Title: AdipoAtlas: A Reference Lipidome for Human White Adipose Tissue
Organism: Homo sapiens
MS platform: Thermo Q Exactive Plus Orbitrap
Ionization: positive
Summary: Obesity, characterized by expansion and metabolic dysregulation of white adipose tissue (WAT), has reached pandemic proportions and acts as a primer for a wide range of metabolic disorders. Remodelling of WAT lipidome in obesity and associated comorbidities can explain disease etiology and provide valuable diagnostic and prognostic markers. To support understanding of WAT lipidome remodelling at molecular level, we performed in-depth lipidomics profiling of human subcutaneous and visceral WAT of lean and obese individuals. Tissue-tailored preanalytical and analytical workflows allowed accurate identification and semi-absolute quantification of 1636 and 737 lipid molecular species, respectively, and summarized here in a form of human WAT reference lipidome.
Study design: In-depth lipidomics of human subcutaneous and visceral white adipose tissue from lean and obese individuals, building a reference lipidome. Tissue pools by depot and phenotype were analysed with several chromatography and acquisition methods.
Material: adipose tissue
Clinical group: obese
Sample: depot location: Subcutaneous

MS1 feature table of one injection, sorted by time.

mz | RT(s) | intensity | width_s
496.421 | 46 | 2.5e6 | 4
288.253 | 46 | 1.6e6 | 13
264.175 | 46 | 1.2e6 | 5
202.098 | 46 | 1.2e6 | 9
473.345 | 46 | 9.8e5 | 4
548.385 | 46 | 9.5e5 | 5
510.437 | 46 | 8.7e5 | 4
608.474 | 46 | 8.3e5 | 3
507.330 | 46 | 8.2e5 | 3
316.285 | 46 | 7.2e5 | 14
262.180 | 46 | 2.6e6 | 8
340.233 | 46 | 1.6e6 | 6
531.351 | 46 | 1.6e6 | 5
298.186 | 46 | 1.4e6 | 7
195.088 | 46 | 1.3e6 | 4
526.863 | 46 | 1.0e6 | 3
532.385 | 47 | 2.8e6 | 5
384.082 | 47 | 2.6e6 | 6
191.023 | 47 | 2.5e6 | 11
216.196 | 47 | 2.4e6 | 6
226.165 | 47 | 1.7e6 | 8
215.126 | 47 | 1.3e6 | 7
559.401 | 47 | 1.2e6 | 4
498.364 | 47 | 1.2e6 | 4
340.260 | 47 | 1.0e6 | 10
339.202 | 47 | 9.7e5 | 5
567.366 | 47 | 8.7e5 | 3
311.277 | 47 | 8.6e5 | 6
423.358 | 47 | 8.4e5 | 6
384.296 | 47 | 7.2e5 | 4
486.362 | 47 | 6.8e5 | 4
423.326 | 47 | 6.7e5 | 4
153.091 | 47 | 6.1e5 | 7
437.374 | 47 | 2.5e6 | 6
611.308 | 47 | 2.4e6 | 4
547.281 | 47 | 2.0e6 | 6
626.484 | 47 | 1.9e6 | 4
351.243 | 47 | 1.6e6 | 7
342.300 | 47 | 1.2e6 | 8
369.171 | 47 | 1.1e6 | 6
551.356 | 47 | 1.1e6 | 3
253.128 | 47 | 1.0e6 | 7
612.505 | 47 | 9.3e5 | 6
445.971 | 47 | 8.2e5 | 5
178.159 | 47 | 8.0e5 | 4
554.463 | 47 | 7.9e5 | 3
328.285 | 47 | 7.9e5 | 7
583.461 | 47 | 6.8e5 | 3
656.531 | 47 | 5.7e5 | 3
384.772 | 48 | 1.9e6 | 8
212.165 | 48 | 9.6e5 | 9
231.120 | 48 | 8.2e5 | 5
205.039 | 48 | 7.3e5 | 5
236.072 | 48 | 6.9e5 | 12
540.447 | 48 | 2.6e6 | 5
249.065 | 48 | 2.5e6 | 9
342.212 | 48 | 2.3e6 | 8
316.239 | 48 | 2.0e6 | 7
682.474 | 48 | 1.2e6 | 8
666.492 | 48 | 1.0e6 | 5
552.411 | 48 | 9.3e5 | 7
256.851 | 48 | 9.0e5 | 6
542.391 | 48 | 8.9e5 | 6
517.390 | 48 | 7.7e5 | 3
899.789 | 48 | 6.3e5 | 4
603.535 | 48 | 6.2e5 | 6
810.682 | 48 | 6.0e5 | 3
204.113 | 49 | 2.9e6 | 6
576.411 | 49 | 2.4e6 | 7
248.184 | 49 | 2.1e6 | 7
670.510 | 49 | 2.0e6 | 5
557.446 | 49 | 1.8e6 | 7
504.441 | 49 | 1.6e6 | 8
726.498 | 49 | 1.5e6 | 16
655.334 | 49 | 1.5e6 | 4
181.072 | 49 | 1.5e6 | 6
596.437 | 49 | 1.1e6 | 7
652.500 | 49 | 1.0e6 | 4
358.178 | 49 | 1.0e6 | 7
581.414 | 49 | 9.7e5 | 6
696.526 | 49 | 9.4e5 | 5
189.081 | 49 | 9.0e5 | 6
189.053 | 49 | 7.8e5 | 6
196.154 | 49 | 7.2e5 | 7
634.541 | 49 | 5.8e5 | 7
271.108 | 49 | 1.7e6 | 8
543.430 | 49 | 9.6e5 | 7
372.322 | 49 | 8.8e5 | 7
412.218 | 49 | 8.1e5 | 11
337.167 | 49 | 8.0e5 | 7
380.210 | 50 | 1.9e6 | 9
796.549 | 50 | 7.0e5 | 3
584.474 | 51 | 1.5e6 | 7
253.165 | 51 | 1.3e6 | 8
640.463 | 51 | 9.4e5 | 8
577.415 | 51 | 7.7e5 | 6
528.411 | 51 | 2.5e6 | 7
339.290 | 51 | 2.0e6 | 7
248.678 | 51 | 6.2e5 | 6
824.577 | 51 | 5.3e5 | 4
757.538 | 51 | 5.1e5 | 4
792.575 | 51 | 4.3e5 | 3
211.012 | 52 | 2.5e6 | 43
270.191 | 52 | 2.4e6 | 9
571.461 | 52 | 2.2e6 | 7
342.254 | 52 | 1.4e6 | 7
296.170 | 52 | 1.3e6 | 12
235.118 | 52 | 1.0e6 | 8
255.207 | 52 | 9.0e5 | 5
382.205 | 52 | 7.8e5 | 7
539.403 | 52 | 7.1e5 | 7
227.212 | 52 | 4.0e5 | 4
279.144 | 52 | 2.7e6 | 9
233.079 | 52 | 1.4e6 | 9
295.191 | 52 | 8.4e5 | 7
586.417 | 52 | 6.5e5 | 6
619.403 | 52 | 5.8e5 | 5
381.213 | 52 | 4.1e5 | 3
386.238 | 53 | 2.5e6 | 8
586.453 | 53 | 2.4e6 | 6
620.437 | 53 | 2.3e6 | 5
384.259 | 53 | 1.9e6 | 9
207.149 | 53 | 1.2e6 | 7
456.244 | 53 | 9.9e5 | 11
358.207 | 53 | 9.4e5 | 13
628.499 | 53 | 9.1e5 | 6
699.360 | 53 | 8.1e5 | 5
230.212 | 53 | 8.0e5 | 16
603.427 | 53 | 8.0e5 | 8
798.557 | 53 | 7.7e5 | 8
228.069 | 53 | 6.1e5 | 313
270.218 | 53 | 5.8e5 | 7
196.170 | 53 | 4.4e5 | 15
307.227 | 53 | 4.2e5 | 10
260.165 | 53 | 2.0e6 | 8
770.526 | 53 | 1.9e6 | 11
814.552 | 53 | 1.9e6 | 10
714.536 | 53 | 1.8e6 | 5
217.121 | 53 | 9.4e5 | 7
395.220 | 53 | 8.5e5 | 6
842.584 | 53 | 7.6e5 | 11
417.307 | 53 | 7.5e5 | 5
740.552 | 53 | 7.1e5 | 5
908.864 | 53 | 5.9e5 | 10
181.107 | 53 | 5.3e5 | 11
442.228 | 53 | 4.9e5 | 13
639.455 | 53 | 4.9e5 | 5
329.243 | 53 | 3.7e5 | 7
534.312 | 54 | 7.2e5 | 8
277.216 | 54 | 6.7e5 | 12
630.442 | 54 | 5.7e5 | 8
407.196 | 54 | 4.9e5 | 7
663.429 | 54 | 4.4e5 | 6
298.246 | 54 | 4.4e5 | 10
428.286 | 54 | 2.8e6 | 10
232.108 | 54 | 2.7e6 | 9
177.112 | 54 | 2.1e6 | 11
572.437 | 54 | 1.7e6 | 7
279.232 | 54 | 1.7e6 | 13
299.258 | 54 | 1.7e6 | 10
389.276 | 54 | 1.4e6 | 9
293.091 | 54 | 1.3e6 | 10
345.152 | 54 | 1.3e6 | 11
377.178 | 54 | 1.2e6 | 7
578.339 | 54 | 9.4e5 | 9
625.439 | 54 | 8.7e5 | 3
684.489 | 54 | 8.4e5 | 10
784.578 | 54 | 7.3e5 | 7
281.248 | 54 | 6.9e5 | 10
330.212 | 54 | 6.3e5 | 13
301.126 | 54 | 6.2e5 | 7
743.386 | 54 | 6.1e5 | 5
402.277 | 54 | 6.0e5 | 8
561.416 | 54 | 5.9e5 | 8
355.196 | 54 | 5.0e5 | 6
333.254 | 54 | 4.7e5 | 6
868.599 | 54 | 4.1e5 | 5
747.450 | 54 | 4.1e5 | 3
195.128 | 55 | 9.2e5 | 6
239.155 | 55 | 6.5e5 | 4
583.429 | 55 | 3.5e5 | 6
758.562 | 55 | 1.2e6 | 7
395.288 | 55 | 5.3e5 | 9
647.452 | 55 | 4.3e5 | 5
293.211 | 55 | 3.7e5 | 10
658.510 | 56 | 2.4e6 | 9
314.217 | 56 | 1.9e6 | 9
679.482 | 56 | 1.4e6 | 7
438.306 | 56 | 1.4e6 | 12
349.214 | 56 | 1.1e6 | 15
500.270 | 56 | 9.7e5 | 15
815.555 | 56 | 8.4e5 | 13
195.138 | 56 | 6.7e5 | 17
672.526 | 56 | 5.0e5 | 8
461.333 | 56 | 4.1e5 | 9
193.159 | 56 | 4.0e5 | 8
871.622 | 56 | 3.7e5 | 8
730.531 | 56 | 2.8e6 | 9
153.066 | 56 | 2.4e6 | 8
295.227 | 56 | 1.5e6 | 13
630.479 | 56 | 1.3e6 | 8
239.143 | 56 | 7.7e5 | 9
271.227 | 56 | 7.4e5 | 12
253.180 | 56 | 6.6e5 | 19
325.237 | 56 | 5.8e5 | 10
665.467 | 56 | 4.6e5 | 6
583.930 | 56 | 3.3e5 | 4
444.280 | 57 | 2.4e6 | 8
225.133 | 57 | 1.2e6 | 15
791.476 | 57 | 3.6e5 | 4
165.114 | 57 | 1.4e6 | 7
211.169 | 57 | 4.3e5 | 10
219.040 | 57 | 4.0e5 | 4
155.129 | 57 | 3.8e5 | 2
323.222 | 57 | 3.1e5 | 4
167.093 | 57 | 2.8e5 | 10
424.792 | 58 | 1.5e6 | 13
337.117 | 58 | 1.2e6 | 9
159.008 | 58 | 1.1e6 | 8
506.457 | 58 | 8.5e5 | 9
167.129 | 58 | 7.8e5 | 4
617.467 | 58 | 3.8e5 | 7
260.139 | 58 | 2.9e5 | 3
373.270 | 58 | 2.7e5 | 7
297.243 | 58 | 1.7e6 | 13
433.302 | 58 | 1.2e6 | 9
218.007 | 58 | 1.0e6 | 8
389.178 | 58 | 8.3e5 | 20
622.365 | 58 | 7.8e5 | 7
200.034 | 58 | 7.1e5 | 8
445.284 | 58 | 6.9e5 | 6
886.610 | 58 | 6.3e5 | 10
785.458 | 58 | 5.2e5 | 5
707.455 | 58 | 3.6e5 | 6
177.018 | 58 | 3.0e5 | 3
200.128 | 58 | 2.8e5 | 3
442.265 | 58 | 2.6e5 | 5
184.057 | 58 | 2.6e5 | 6
723.508 | 59 | 1.0e6 | 7
487.343 | 59 | 7.3e5 | 12
176.981 | 59 | 6.5e5 | 11
879.620 | 59 | 4.1e5 | 11
626.446 | 59 | 3.0e5 | 7
835.503 | 59 | 2.7e5 | 7
802.516 | 59 | 2.6e5 | 11
277.105 | 59 | 2.4e6 | 9
430.265 | 59 | 1.4e6 | 9
455.291 | 59 | 7.0e5 | 8
648.460 | 59 | 5.9e5 | 13
285.210 | 59 | 5.3e5 | 10
191.103 | 59 | 4.6e5 | 12
447.348 | 59 | 4.3e5 | 8
274.122 | 59 | 4.2e5 | 7
220.003 | 59 | 4.0e5 | 7
421.204 | 59 | 3.4e5 | 6
219.005 | 59 | 3.1e5 | 5
215.089 | 60 | 4.4e5 | 12
297.111 | 60 | 4.1e5 | 6
205.118 | 60 | 4.1e5 | 10
214.084 | 60 | 3.3e5 | 14
674.469 | 60 | 5.6e5 | 7
266.125 | 60 | 3.0e5 | 7
426.768 | 60 | 2.6e5 | 5
722.505 | 61 | 2.4e6 | 7
688.521 | 61 | 2.3e6 | 7
858.578 | 61 | 1.8e6 | 11
488.307 | 61 | 1.3e6 | 8
784.459 | 61 | 9.9e5 | 8
616.463 | 61 | 9.7e5 | 9
708.489 | 61 | 8.2e5 | 7
973.738 | 61 | 7.2e5 | 16
828.604 | 61 | 6.4e5 | 7
197.038 | 61 | 6.1e5 | 8
258.180 | 61 | 5.3e5 | 10
930.636 | 61 | 4.1e5 | 11
425.294 | 61 | 4.0e5 | 11
776.564 | 61 | 3.9e5 | 4
470.260 | 61 | 3.6e5 | 7
398.239 | 61 | 3.5e5 | 7
412.254 | 61 | 3.3e5 | 20
269.211 | 61 | 2.9e5 | 7
256.263 | 61 | 2.8e5 | 4
372.259 | 61 | 2.7e5 | 5
367.196 | 61 | 2.6e6 | 16
702.536 | 61 | 1.8e6 | 7
462.343 | 61 | 1.2e6 | 10
474.335 | 61 | 1.2e6 | 12
674.505 | 61 | 8.6e5 | 8
544.297 | 61 | 8.0e5 | 17
344.172 | 61 | 6.8e5 | 11
315.196 | 61 | 6.7e5 | 6
374.239 | 61 | 5.9e5 | 13
530.281 | 61 | 5.8e5 | 22
670.473 | 61 | 5.4e5 | 15
893.636 | 61 | 3.9e5 | 11
760.506 | 61 | 3.2e5 | 9
417.296 | 61 | 3.2e5 | 9
177.102 | 61 | 3.1e5 | 10
792.575 | 61 | 3.0e5 | 5
751.482 | 61 | 2.9e5 | 5
669.466 | 61 | 2.4e5 | 5
460.821 | 62 | 1.5e6 | 12
358.244 | 62 | 1.4e6 | 8
802.589 | 62 | 9.0e5 | 7
239.156 | 62 | 7.5e5 | 5
605.551 | 62 | 4.7e5 | 9
857.607 | 62 | 3.5e5 | 5
192.160 | 62 | 3.4e5 | 12
217.089 | 62 | 3.3e5 | 12
648.962 | 62 | 2.9e5 | 8
772.542 | 62 | 2.8e5 | 4
239.157 | 62 | 2.8e5 | 4
179.978 | 62 | 2.4e5 | 5
474.291 | 62 | 8.1e5 | 8
155.129 | 62 | 5.5e5 | 10
578.523 | 62 | 5.1e5 | 7
486.255 | 62 | 5.0e5 | 18
437.790 | 62 | 4.8e5 | 12
469.361 | 62 | 4.0e5 | 8
847.618 | 62 | 3.8e5 | 8
246.185 | 62 | 3.7e5 | 6
447.808 | 62 | 3.3e5 | 9
794.591 | 62 | 3.3e5 | 7
804.531 | 62 | 3.0e5 | 12
758.581 | 62 | 2.8e5 | 6
475.307 | 62 | 2.6e5 | 4
684.991 | 62 | 2.4e5 | 4
472.312 | 63 | 2.3e6 | 13
516.338 | 63 | 2.2e6 | 12
742.561 | 63 | 1.6e6 | 7
402.234 | 63 | 1.5e6 | 18
775.561 | 63 | 1.2e6 | 8
477.329 | 63 | 1.1e6 | 9
902.605 | 63 | 1.0e6 | 12
660.490 | 63 | 1.0e6 | 7
764.543 | 63 | 7.3e5 | 7
464.228 | 63 | 6.4e5 | 6
288.254 | 63 | 6.0e5 | 7
487.845 | 63 | 5.7e5 | 12
670.976 | 63 | 5.4e5 | 10
666.391 | 63 | 5.4e5 | 11
603.535 | 63 | 5.0e5 | 8
569.542 | 63 | 4.8e5 | 6
716.552 | 63 | 4.1e5 | 6
749.534 | 63 | 3.5e5 | 8
489.310 | 63 | 3.4e5 | 6
368.228 | 63 | 3.2e5 | 6
417.803 | 63 | 2.5e5 | 7
225.149 | 63 | 2.3e5 | 5
872.630 | 63 | 5.4e5 | 11
239.144 | 63 | 4.7e5 | 3
766.559 | 63 | 4.4e5 | 9
718.495 | 63 | 4.0e5 | 9
816.641 | 63 | 2.9e5 | 7
241.180 | 63 | 2.6e5 | 5
509.858 | 65 | 5.5e5 | 8
300.210 | 65 | 5.1e5 | 7
634.445 | 65 | 4.1e5 | 11
403.237 | 65 | 2.9e5 | 7
184.108 | 65 | 1.7e6 | 13
766.532 | 65 | 1.5e6 | 8
846.615 | 65 | 7.7e5 | 9
656.458 | 65 | 7.2e5 | 20
179.129 | 65 | 5.4e5 | 8
752.516 | 65 | 4.6e5 | 7
707.004 | 65 | 3.6e5 | 17
974.745 | 65 | 3.2e5 | 13
549.386 | 65 | 2.9e5 | 7
214.095 | 66 | 2.5e5 | 5
246.124 | 66 | 2.6e6 | 12
818.584 | 66 | 1.9e6 | 9
732.547 | 66 | 1.5e6 | 9
496.348 | 66 | 1.5e6 | 13
321.131 | 66 | 1.4e6 | 9
411.223 | 66 | 1.3e6 | 18
521.355 | 66 | 8.2e5 | 10
692.487 | 66 | 7.7e5 | 16
418.309 | 66 | 7.0e5 | 7
381.143 | 66 | 4.6e5 | 11
432.288 | 66 | 4.1e5 | 10
491.374 | 66 | 3.8e5 | 7
463.378 | 66 | 3.7e5 | 10
902.135 | 66 | 3.5e5 | 10
930.166 | 66 | 2.7e5 | 3
846.542 | 66 | 2.3e5 | 8
862.625 | 67 | 2.8e6 | 15
870.510 | 67 | 2.1e6 | 8
328.233 | 67 | 2.0e6 | 10
153.114 | 67 | 1.7e6 | 6
163.098 | 67 | 1.4e6 | 2
509.356 | 67 | 9.5e5 | 11
746.562 | 67 | 9.2e5 | 8
588.323 | 67 | 6.0e5 | 16
448.781 | 67 | 5.7e5 | 10
190.109 | 67 | 5.5e5 | 8
532.333 | 67 | 5.2e5 | 9
878.600 | 67 | 4.9e5 | 6
417.302 | 67 | 3.9e5 | 10
301.198 | 67 | 3.5e5 | 8
657.462 | 67 | 3.3e5 | 7
